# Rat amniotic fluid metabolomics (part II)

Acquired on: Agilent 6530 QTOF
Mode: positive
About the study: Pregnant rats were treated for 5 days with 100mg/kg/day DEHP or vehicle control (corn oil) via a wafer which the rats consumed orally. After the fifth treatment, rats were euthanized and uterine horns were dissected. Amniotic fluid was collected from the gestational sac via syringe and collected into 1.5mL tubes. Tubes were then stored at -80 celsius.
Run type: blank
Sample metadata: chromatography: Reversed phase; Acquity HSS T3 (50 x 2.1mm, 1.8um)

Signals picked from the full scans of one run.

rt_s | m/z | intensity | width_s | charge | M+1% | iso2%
1445 | 800.531 | 1.3e4 | 4 | 2 | 89 | -
1445 | 825.539 | 9.1e3 | 4 | 2 | 99 | -
1445 | 809.559 | 6.9e3 | 5 | - | - | -
1445 | 890.523 | 4.8e3 | 4 | 1 | 67 | -
1445 | 431.749 | 4.7e3 | 4 | 2 | 55 | -
1445 | 751.020 | 4.4e3 | 4 | 1 | 75 | -
1445 | 361.167 | 4.0e3 | 4 | - | - | -
1445 | 834.540 | 4.0e3 | 2 | - | - | -
1446 | 797.528 | 4.8e3 | 4 | 2 | 56 | -
1446 | 743.035 | 4.0e3 | 3 | 2 | 87 | -
1446 | 391.754 | 2.3e4 | 4 | 2 | 39 | -
1446 | 794.538 | 7.0e3 | 5 | 2 | 87 | -
1446 | 804.034 | 4.4e3 | 7 | - | - | -
1446 | 464.312 | 3.6e3 | 5 | 1 | 26 | -
1447 | 814.040 | 1.5e4 | 5 | - | - | -
1447 | 762.539 | 1.1e4 | 9 | 2 | 50 | -
1447 | 763.529 | 9.1e3 | 5 | 2 | 76 | -
1447 | 792.030 | 4.1e3 | 6 | - | - | -
1447 | 817.042 | 3.9e3 | 10 | - | - | -
1447 | 337.167 | 9.0e3 | 6 | 1 | 22 | 43
1448 | 502.330 | 1.6e4 | 6 | 1 | 30 | -
1448 | 803.041 | 9.0e3 | 4 | - | - | -
1448 | 810.533 | 6.8e3 | 8 | 2 | 87 | -
1448 | 740.529 | 5.0e3 | 4 | 1 | 58 | -
1448 | 319.196 | 4.3e3 | 7 | - | - | -
1448 | 866.520 | 9.3e3 | 7 | 1 | 51 | 20
1449 | 419.749 | 9.4e3 | 7 | 2 | 53 | -
1449 | 420.749 | 5.0e3 | 4 | 2 | 54 | -
1449 | 416.364 | 1.5e4 | 4 | 1 | 30 | -
1450 | 748.560 | 1.3e4 | 3 | 2 | 110 | -
1450 | 393.259 | 1.3e4 | 4 | 2 | 50 | -
1450 | 785.033 | 4.4e3 | 6 | - | - | -
1450 | 809.039 | 3.7e3 | 5 | 2 | 156 | -
1450 | 884.494 | 3.6e3 | 8 | 1 | 51 | 58
1450 | 394.257 | 6.7e3 | 5 | 2 | 53 | -
1450 | 787.044 | 5.6e3 | 8 | 2 | 118 | -
1451 | 167.013 | 1.4e4 | 11 | 1 | 7 | -
1451 | 141.961 | 5.7e3 | 12 | - | - | -
1451 | 784.032 | 5.4e3 | 4 | - | - | -
1451 | 142.991 | 4.9e3 | 12 | - | - | -
1451 | 145.954 | 1.6e4 | 12 | 1 | 9 | 16
1451 | 99.969 | 1.4e4 | 12 | - | - | -
1451 | 140.995 | 1.2e4 | 12 | - | - | -
1451 | 116.986 | 7.0e3 | 12 | - | - | -
1451 | 101.965 | 6.0e3 | 7 | - | - | -
1451 | 127.956 | 4.5e3 | 4 | - | - | -
1451 | 129.979 | 4.2e3 | 12 | - | - | -
1451 | 416.762 | 4.2e3 | 4 | 2 | 62 | -
1451 | 854.559 | 3.8e3 | 7 | 1 | 65 | -
1452 | 776.535 | 1.8e4 | 3 | 2 | 97 | -
1452 | 168.982 | 1.6e4 | 11 | - | - | -
1452 | 750.044 | 1.3e4 | 3 | 2 | 88 | -
1452 | 794.565 | 9.3e3 | 5 | 1 | 58 | -
1452 | 378.271 | 7.6e3 | 4 | 2 | 45 | -
1452 | 739.566 | 7.5e3 | 4 | - | - | -
1452 | 856.567 | 4.9e3 | 8 | 1 | 53 | 37
1452 | 780.039 | 4.9e3 | 3 | - | - | -
1452 | 786.027 | 4.7e3 | 4 | - | - | -
1452 | 469.364 | 4.5e3 | 4 | 1 | 33 | -
1452 | 752.028 | 1.9e4 | 3 | 1 | 29 | 15
1452 | 816.529 | 1.4e4 | 2 | 1 | 51 | 25
1452 | 450.298 | 5.3e3 | 4 | - | - | -
1452 | 311.151 | 5.1e3 | 3 | - | - | -
1453 | 738.042 | 9.3e3 | 3 | 2 | 93 | -
1453 | 822.529 | 5.9e3 | 6 | - | - | -
1453 | 763.544 | 4.8e3 | 3 | - | - | -
1453 | 404.763 | 4.3e3 | 3 | - | - | -
1453 | 788.533 | 2.7e4 | 3 | 2 | 92 | -
1453 | 372.272 | 2.2e4 | 3 | 2 | 49 | -
1453 | 727.573 | 2.1e4 | 3 | 1 | 46 | -
1453 | 770.566 | 1.3e4 | 7 | 1 | 52 | -
1453 | 792.547 | 9.1e3 | 4 | 1 | 49 | -
1453 | 786.526 | 6.4e3 | 6 | - | - | -
1453 | 797.527 | 5.2e3 | 3 | 2 | 74 | -
1453 | 792.040 | 4.6e3 | 4 | - | - | -
1454 | 478.330 | 1.9e4 | 7 | 1 | 29 | 6
1454 | 385.167 | 5.9e3 | 5 | - | - | -
1454 | 891.525 | 4.4e3 | 6 | - | - | -
1455 | 764.533 | 2.1e4 | 5 | 1 | 47 | -
1455 | 431.750 | 7.4e3 | 5 | 2 | 51 | -
1455 | 385.169 | 5.1e3 | 5 | - | - | -
1455 | 431.747 | 7.5e3 | 4 | 2 | 50 | -
1455 | 835.028 | 7.3e3 | 4 | 1 | 67 | 25
1455 | 826.865 | 3.7e3 | 3 | - | - | -
1456 | 832.581 | 7.8e3 | 8 | 1 | 58 | -
1456 | 890.522 | 7.3e3 | 5 | - | - | -
1456 | 781.047 | 5.0e3 | 3 | 1 | 59 | -
1456 | 424.267 | 4.5e3 | 6 | - | - | -
1456 | 756.584 | 3.9e3 | 2 | 1 | 42 | -
1456 | 432.749 | 3.8e3 | 5 | 2 | 45 | -
1457 | 816.544 | 5.9e3 | 3 | 1 | 68 | -
1457 | 823.029 | 4.6e3 | 7 | 2 | 116 | -
1457 | 866.520 | 5.1e3 | 3 | 1 | 56 | -
1457 | 419.748 | 4.8e3 | 3 | 2 | 55 | -
1458 | 811.027 | 6.2e3 | 3 | 2 | 92 | -
1458 | 361.167 | 4.6e3 | 3 | 1 | 25 | -
1460 | 790.039 | 6.6e3 | 3 | 1 | 30 | -
1465 | 786.530 | 8.0e3 | 3 | 2 | 77 | -
1465 | 789.539 | 6.8e3 | 4 | 2 | 86 | -
1466 | 478.330 | 1.3e4 | 5 | 1 | 27 | 6
